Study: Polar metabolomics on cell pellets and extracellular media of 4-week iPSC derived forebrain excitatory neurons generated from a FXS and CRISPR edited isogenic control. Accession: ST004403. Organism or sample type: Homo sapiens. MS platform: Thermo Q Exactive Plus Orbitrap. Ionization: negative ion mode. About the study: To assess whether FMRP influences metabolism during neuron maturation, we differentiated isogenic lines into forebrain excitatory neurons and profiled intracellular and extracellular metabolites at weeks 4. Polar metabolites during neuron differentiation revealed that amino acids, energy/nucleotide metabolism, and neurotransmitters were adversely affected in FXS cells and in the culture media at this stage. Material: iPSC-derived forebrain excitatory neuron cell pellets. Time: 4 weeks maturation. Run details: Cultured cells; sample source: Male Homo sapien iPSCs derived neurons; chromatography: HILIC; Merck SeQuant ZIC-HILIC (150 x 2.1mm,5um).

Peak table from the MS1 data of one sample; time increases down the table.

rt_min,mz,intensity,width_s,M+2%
13.50,253.085,2.8e5,9,-
13.50,174.041,2.8e5,12,-
13.50,231.089,2.6e5,4,-
13.50,227.105,2.6e5,4,-
13.50,224.094,2.6e5,8,-
13.50,269.116,2.5e5,14,-
13.50,186.067,2.5e5,12,-
13.50,259.095,2.5e5,9,-
13.50,178.073,2.5e5,10,-
13.50,218.104,2.5e5,12,-
13.50,163.050,2.4e5,26,-
13.50,271.095,2.4e5,4,-
13.50,139.014,2.4e5,12,-
13.50,141.020,2.4e5,13,-
13.50,188.082,2.3e5,12,-
13.50,158.054,2.3e5,12,-
13.50,181.051,2.3e5,7,-
13.50,221.068,2.3e5,4,-
13.50,188.046,2.3e5,12,-
13.50,215.057,2.2e5,26,-
13.50,186.041,2.2e5,10,-
13.50,164.065,2.2e5,12,-
13.50,84.027,2.2e5,32,-
13.50,164.057,2.2e5,12,-
13.50,124.014,2.2e5,12,-
13.50,251.105,2.2e5,14,-
13.50,197.058,2.1e5,10,-
13.50,256.084,2.1e5,6,-
13.50,273.111,2.0e5,4,-
13.50,147.019,2.0e5,6,-
13.50,192.041,2.0e5,10,-
13.50,96.044,2.0e5,13,-
13.50,242.068,2.0e5,4,-
13.50,92.013,1.9e5,12,-
13.50,207.052,1.9e5,10,-
13.50,201.041,1.9e5,7,-
13.50,192.088,1.9e5,19,-
13.50,145.040,1.9e5,12,-
13.50,229.073,1.8e5,25,-
13.50,123.066,1.7e5,23,-
